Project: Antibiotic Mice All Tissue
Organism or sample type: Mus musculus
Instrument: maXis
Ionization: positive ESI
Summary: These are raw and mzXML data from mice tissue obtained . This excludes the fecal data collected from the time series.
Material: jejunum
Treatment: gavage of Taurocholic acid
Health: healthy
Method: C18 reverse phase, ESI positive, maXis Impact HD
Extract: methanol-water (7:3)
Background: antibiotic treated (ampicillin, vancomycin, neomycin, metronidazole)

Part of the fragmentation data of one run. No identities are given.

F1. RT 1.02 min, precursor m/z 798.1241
Mass | I
160.0478 | 1180
160.0742 | 10000
161.0775 | 1357
175.1320 | 370
177.1041 | 1936
178.1052 | 436
308.0669 | 375
390.0828 | 353
457.0135 | 342
622.0246 | 1837

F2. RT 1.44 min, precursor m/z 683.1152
Mass | I
112.0497 | 1426
477.9315 | 670
540.0012 | 538
622.0260 | 10000
623.0318 | 1482

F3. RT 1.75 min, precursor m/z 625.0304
Mass | I
331.9502 | 265
393.9714 | 303
455.9886 | 251
475.9968 | 242
477.9903 | 715
540.0043 | 1450
541.0035 | 306
558.0137 | 467
622.0301 | 10000
623.0340 | 2339

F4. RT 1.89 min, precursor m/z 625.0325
Mass | I
393.9727 | 484
415.9760 | 293
455.9887 | 354
475.9927 | 285
477.9917 | 635
540.0044 | 1266
541.0087 | 313
558.0192 | 470
622.0297 | 10000
623.0331 | 2512

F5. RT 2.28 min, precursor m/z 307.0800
Mass | I
97.0266 | 807
100.0220 | 362
110.0359 | 549
135.0302 | 1859
136.0617 | 6772
137.0572 | 646
147.1087 | 349
152.0557 | 10000
153.0380 | 731
176.0329 | 312

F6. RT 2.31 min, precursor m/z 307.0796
Mass | I
97.0281 | 1405
110.0364 | 451
119.0353 | 432
135.0303 | 1832
136.0348 | 536
136.0611 | 10000
146.0179 | 437
152.0563 | 9424
153.0454 | 996
158.0300 | 362

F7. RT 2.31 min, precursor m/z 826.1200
Mass | I
97.0267 | 228
136.0574 | 353
159.0888 | 299
188.0698 | 8550
189.0682 | 729
205.0981 | 3809
206.1024 | 434
622.0275 | 10000
623.0291 | 1357
624.0308 | 403

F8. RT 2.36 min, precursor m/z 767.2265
Mass | I
115.0451 | 339
252.0286 | 562
252.0713 | 5015
253.0812 | 694
254.0826 | 400
384.0295 | 461
384.0551 | 436
384.1147 | 10000
385.1134 | 2173
386.1143 | 729

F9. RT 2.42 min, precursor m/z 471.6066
Mass | I
97.0267 | 1115
102.0546 | 566
112.0536 | 617
136.0621 | 10000
152.0556 | 2761
186.0982 | 424
209.0465 | 430
250.0855 | 679
348.0655 | 1081
469.2400 | 453

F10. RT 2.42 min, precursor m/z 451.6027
Mass | I
97.0272 | 1127
112.0491 | 3445
135.0412 | 794
136.0605 | 10000
232.0701 | 697
309.0331 | 745
330.0620 | 1677
348.0753 | 908
349.0830 | 721
403.0471 | 794

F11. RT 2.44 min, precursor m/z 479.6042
Mass | I
104.0521 | 496
111.0421 | 533
129.0662 | 478
136.0628 | 4839
152.0561 | 10000
153.0571 | 1053
183.1132 | 612
212.1005 | 484
312.0440 | 490
348.0695 | 1213

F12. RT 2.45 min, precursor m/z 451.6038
Mass | I
97.0292 | 740
112.0511 | 1522
136.0613 | 10000
137.0620 | 433
172.0693 | 463
195.1098 | 427
299.9677 | 457
325.0372 | 457
348.0695 | 1077
409.2340 | 439

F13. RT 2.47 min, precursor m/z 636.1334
Mass | I
112.0467 | 818
135.0328 | 737
136.0609 | 10000
152.0558 | 3945
232.0841 | 944
251.0941 | 800
330.0592 | 1006
462.1167 | 737
538.1813 | 1222
542.0124 | 809

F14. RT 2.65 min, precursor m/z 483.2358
Mass | I
102.0571 | 2732
129.1031 | 10000
183.1490 | 2205
185.0912 | 7114
213.0871 | 4089
230.1485 | 4150
305.1814 | 1836
406.2295 | 2656
452.2054 | 1488
459.2252 | 2017

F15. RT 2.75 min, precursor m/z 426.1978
Mass | I
93.0414 | 771
110.0713 | 10000
138.0676 | 1033
156.0756 | 2084
178.1340 | 718
190.0579 | 765
207.0830 | 911
223.1507 | 1331
249.0943 | 1301
295.0972 | 1360

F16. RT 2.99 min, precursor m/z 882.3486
Mass | I
284.1228 | 1564
371.1541 | 1459
458.1949 | 1687
476.1517 | 1296
476.1996 | 10000
487.1814 | 1182
648.2368 | 1544
777.3096 | 1277
778.3122 | 1324
882.3536 | 7949

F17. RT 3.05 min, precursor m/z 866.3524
Mass | I
235.1032 | 1366
355.1650 | 1768
407.1514 | 1869
442.2005 | 1534
460.2025 | 10000
461.2074 | 2959
632.2554 | 1407
633.2575 | 1396
761.3123 | 1768
866.3586 | 5103

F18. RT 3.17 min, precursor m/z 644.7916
Mass | I
115.0879 | 651
136.0702 | 777
147.0749 | 620
159.1178 | 1295
187.1055 | 1508
205.1176 | 10000
240.0967 | 1366
284.1238 | 769
415.1985 | 636
528.2049 | 895

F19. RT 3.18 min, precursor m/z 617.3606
Mass | I
130.0489 | 1902
189.0819 | 2019
211.1544 | 2961
213.1233 | 2137
253.1635 | 4197
376.1732 | 1902
377.1483 | 1941
477.9863 | 2216
539.9892 | 2059
617.3658 | 10000

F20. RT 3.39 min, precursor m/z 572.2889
Mass | I
199.1082 | 3005
215.1040 | 1840
227.1023 | 9507
247.1255 | 1816
326.1689 | 5181
327.1764 | 1382
346.2000 | 1909
441.1989 | 2676
459.2097 | 1022
572.2938 | 10000

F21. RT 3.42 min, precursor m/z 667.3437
Mass | I
143.1174 | 1642
187.0704 | 1523
215.1017 | 1545
227.0663 | 4326
245.0746 | 2820
288.1158 | 3826
316.1120 | 10000
317.1161 | 1481
387.1525 | 6343
622.0274 | 1649

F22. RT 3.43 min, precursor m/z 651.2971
Mass | I
129.1027 | 1141
132.0975 | 1541
147.0742 | 1207
157.0996 | 1141
159.1105 | 1558
201.1182 | 766
213.0838 | 866
219.1321 | 10000
220.1400 | 1399
258.1025 | 2498

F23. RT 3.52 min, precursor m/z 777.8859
Mass | I
133.0598 | 3413
159.0760 | 1173
227.0646 | 3491
245.0693 | 1893
288.1168 | 1837
316.1135 | 10000
317.1130 | 1136
387.1517 | 7129
388.1560 | 1334
389.1535 | 1013

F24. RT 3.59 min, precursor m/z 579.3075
Mass | I
129.1016 | 2396
173.0551 | 2478
187.1075 | 3374
215.1026 | 5698
226.1541 | 9141
272.1239 | 3525
325.2245 | 2859
387.1505 | 7207
472.2775 | 10000
473.2776 | 3188

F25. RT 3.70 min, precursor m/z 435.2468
Mass | I
110.0717 | 1647
129.1012 | 2142
136.0745 | 753
147.0437 | 10000
199.0988 | 827
204.1023 | 7432
218.1105 | 702
275.1752 | 2179
292.1995 | 9565
421.2151 | 709

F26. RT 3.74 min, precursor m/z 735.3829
Mass | I
104.0600 | 486
106.0359 | 486
114.0731 | 497
129.1010 | 684
133.0611 | 497
231.0976 | 10000
232.0974 | 1147
296.1238 | 491
355.1800 | 513
644.0087 | 2052

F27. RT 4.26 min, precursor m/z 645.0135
Mass | I
129.1017 | 661
156.0667 | 533
201.1216 | 901
231.1051 | 571
333.0624 | 10000
334.0699 | 1360
554.2410 | 5156
555.2558 | 1105
572.2642 | 834
632.3407 | 541

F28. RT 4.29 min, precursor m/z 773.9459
Mass | I
126.0229 | 371
355.2606 | 358
462.2667 | 2294
463.2702 | 564
480.2772 | 10000
481.2796 | 3057
482.2785 | 858
498.2857 | 2156
499.2911 | 855
516.2991 | 961

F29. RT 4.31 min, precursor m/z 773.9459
Mass | I
126.0229 | 463
337.2547 | 407
462.2667 | 2136
463.2664 | 650
480.2766 | 10000
481.2817 | 3279
482.2807 | 998
498.2863 | 2502
499.2880 | 665
516.2970 | 587

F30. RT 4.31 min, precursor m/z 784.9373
Mass | I
462.2693 | 3154
463.2696 | 673
480.2773 | 10000
481.2800 | 3223
498.2875 | 2208
500.2914 | 843
516.2995 | 1158
520.2690 | 610
538.2791 | 3870
539.2791 | 1200

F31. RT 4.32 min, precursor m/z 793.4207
Mass | I
337.2440 | 628
462.2695 | 2406
463.2740 | 740
480.2772 | 10000
481.2803 | 3159
482.2775 | 1058
498.2874 | 1071
516.2495 | 621
538.2778 | 4507
539.2968 | 1256

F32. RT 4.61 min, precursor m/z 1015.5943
Mass | I
337.2563 | 1152
462.2627 | 10000
463.2627 | 2786
480.2787 | 8042
481.2864 | 2233
498.2913 | 7202
499.2988 | 1158
516.2961 | 3804
517.3061 | 1326
518.2906 | 1570

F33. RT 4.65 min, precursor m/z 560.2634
Mass | I
84.0820 | 773
174.1324 | 850
227.1399 | 686
227.1586 | 1121
268.1077 | 802
337.2510 | 831
489.2156 | 734
554.2440 | 976
558.2366 | 1044
560.2644 | 10000

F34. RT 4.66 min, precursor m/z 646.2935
Mass | I
86.0956 | 838
126.0225 | 690
136.0765 | 853
202.1310 | 712
226.1527 | 757
235.1119 | 779
554.2455 | 10000
555.2541 | 1958
556.2563 | 1031
572.2569 | 1075

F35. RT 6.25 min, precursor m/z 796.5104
Mass | I
86.0974 | 831
104.1072 | 3015
184.0725 | 445
457.1583 | 481
457.2333 | 5791
458.2373 | 1631
516.2399 | 530
516.3066 | 10000
517.3076 | 2786
518.3179 | 1415

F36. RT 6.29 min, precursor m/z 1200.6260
Mass | I
313.2754 | 925
319.1926 | 1136
337.2690 | 641
437.2039 | 750
478.2828 | 1129
502.2896 | 983
504.2610 | 837
522.2792 | 10000
523.2833 | 4392
701.3632 | 1631

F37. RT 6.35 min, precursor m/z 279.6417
Mass | I
86.0945 | 3354
104.1034 | 3809
112.9885 | 2869
124.9988 | 7905
136.9300 | 3521
166.0591 | 3123
172.9461 | 2991
184.0693 | 10000
216.9690 | 2683
240.0946 | 2517

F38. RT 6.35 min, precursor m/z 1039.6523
Mass | I
104.1072 | 236
184.0693 | 8335
185.0714 | 421
502.3283 | 203
520.2432 | 217
520.3292 | 10000
521.3336 | 2698
522.3350 | 582
542.3139 | 596
1039.6562 | 2010

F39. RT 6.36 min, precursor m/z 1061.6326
Mass | I
86.0942 | 381
104.1059 | 498
184.0690 | 2361
483.2373 | 823
520.3282 | 1771
521.3265 | 436
542.3113 | 10000
543.3123 | 2573
544.3337 | 1003
1061.6359 | 2040

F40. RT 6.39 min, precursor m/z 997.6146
Mass | I
184.0711 | 9141
185.0732 | 845
478.2875 | 974
494.3185 | 1021
496.3299 | 799
500.2760 | 1709
502.2862 | 1516
520.3329 | 10000
521.3417 | 2549
524.2689 | 1779

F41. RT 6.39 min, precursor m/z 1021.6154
Mass | I
184.0708 | 10000
361.2665 | 750
502.2914 | 732
520.3345 | 6738
521.3376 | 1464
524.2740 | 851
542.3160 | 781
544.3362 | 4656
545.3424 | 2260
548.2709 | 695

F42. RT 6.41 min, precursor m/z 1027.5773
Mass | I
184.0769 | 1930
385.2771 | 2544
502.2870 | 6675
503.3007 | 2155
508.2777 | 2119
524.2765 | 4590
525.2703 | 1470
526.2888 | 10000
527.2925 | 2002
548.2729 | 2200

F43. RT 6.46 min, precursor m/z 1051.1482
Mass | I
319.1870 | 743
520.3317 | 10000
521.3351 | 3423
542.3173 | 4197
543.3244 | 913
544.3300 | 5044
545.3292 | 1962
1039.6473 | 1417
1040.6624 | 953
1041.6458 | 579

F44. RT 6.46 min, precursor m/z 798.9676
Mass | I
104.1068 | 7520
105.1092 | 687
483.2344 | 705
520.3326 | 4150
521.3331 | 1505
542.2618 | 1575
542.3154 | 10000
543.3146 | 2915
544.3372 | 2150
566.3095 | 1958

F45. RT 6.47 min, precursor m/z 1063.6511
Mass | I
104.1051 | 1648
184.0699 | 938
520.3298 | 10000
521.3328 | 2690
542.3116 | 2284
543.3149 | 646
544.3295 | 8994
545.3330 | 2397
1061.6373 | 628
1063.6559 | 4050

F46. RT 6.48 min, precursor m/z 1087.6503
Mass | I
104.1052 | 2443
184.0696 | 1133
520.3295 | 5098
521.3289 | 1403
542.3124 | 3289
544.3298 | 10000
545.3314 | 2654
566.3051 | 2522
568.3289 | 3188
1087.6566 | 3379

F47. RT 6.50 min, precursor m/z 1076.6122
Mass | I
104.1067 | 1170
184.0677 | 621
313.2643 | 337
520.3357 | 10000
521.3373 | 3569
522.3397 | 911
542.3149 | 432
544.3323 | 344
566.3149 | 501
580.2659 | 364

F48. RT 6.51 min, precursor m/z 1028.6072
Mass | I
104.1060 | 1661
184.0702 | 2330
198.0880 | 541
204.0845 | 519
339.1837 | 481
385.2752 | 872
520.3326 | 10000
521.3392 | 5181
522.3299 | 1121
531.2676 | 541

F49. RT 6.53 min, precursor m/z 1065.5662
Mass | I
155.0050 | 1793
173.0190 | 1793
311.2337 | 2090
337.2720 | 10000
338.2790 | 4314
385.2780 | 6519
386.2715 | 3730
473.2604 | 3040
508.3438 | 5483
520.3337 | 1841

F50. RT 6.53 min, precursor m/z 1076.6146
Mass | I
104.1072 | 1938
120.0807 | 424
184.0731 | 2166
385.2677 | 481
520.3383 | 10000
521.2672 | 495
521.3486 | 2576
522.3442 | 1349
568.3356 | 665
570.3416 | 429

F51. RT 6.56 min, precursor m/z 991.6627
Mass | I
184.0715 | 8506
185.0721 | 305
478.3287 | 289
496.3358 | 10000
497.3362 | 2156
498.3402 | 380
510.3467 | 230
518.3105 | 274
991.6650 | 2228

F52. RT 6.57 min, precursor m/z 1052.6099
Mass | I
120.0810 | 221
184.0710 | 6992
185.0754 | 543
244.0852 | 226
454.2895 | 393
478.3223 | 338
496.3345 | 10000
497.3396 | 2566
498.3382 | 305
518.3167 | 636

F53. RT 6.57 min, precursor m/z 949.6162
Mass | I
184.0709 | 10000
185.0749 | 525
496.3346 | 9531
497.3387 | 2622
498.3387 | 427

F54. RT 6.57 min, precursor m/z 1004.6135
Mass | I
184.0718 | 10000
185.0732 | 319
313.2655 | 668
454.2842 | 668
496.3336 | 7197
497.3423 | 1699
498.3417 | 316
518.3043 | 696
519.3226 | 282
601.2364 | 341

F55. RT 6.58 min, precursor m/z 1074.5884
Mass | I
105.1118 | 745
184.0683 | 1973
313.2704 | 745
374.7906 | 581
454.2911 | 1348
496.3334 | 2301
518.3173 | 10000
519.3190 | 1191
520.3317 | 2047
581.4374 | 558

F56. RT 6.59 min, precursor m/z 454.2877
Mass | I
95.0834 | 530
98.9837 | 887
109.1000 | 333
155.0097 | 601
173.0186 | 311
239.2334 | 367
282.2738 | 2810
283.2799 | 804
313.2696 | 10000
314.2730 | 2308

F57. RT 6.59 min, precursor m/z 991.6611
Mass | I
184.0433 | 401
184.0710 | 10000
314.2728 | 261
454.2838 | 321
496.3341 | 9751
497.3376 | 2158
498.3431 | 657
510.3574 | 293
518.3198 | 1088
991.6655 | 2015

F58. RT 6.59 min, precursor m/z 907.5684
Mass | I
184.0738 | 618
216.0572 | 688
313.2694 | 6323
314.2761 | 787
393.2395 | 471
436.2805 | 2480
437.2823 | 532
454.2881 | 10000
455.2903 | 1638
568.3361 | 920

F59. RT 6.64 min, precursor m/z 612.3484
Mass | I
140.0692 | 2053
158.0825 | 3855
176.0934 | 714
220.0338 | 1956
294.0770 | 1307
339.2888 | 10000
340.2971 | 2386
541.3190 | 1185
558.3173 | 1242
573.2796 | 584

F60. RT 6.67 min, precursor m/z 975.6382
Mass | I
104.1091 | 984
184.0739 | 1120
478.3220 | 403
496.3373 | 10000
497.3453 | 2788
498.3318 | 571
518.3271 | 221
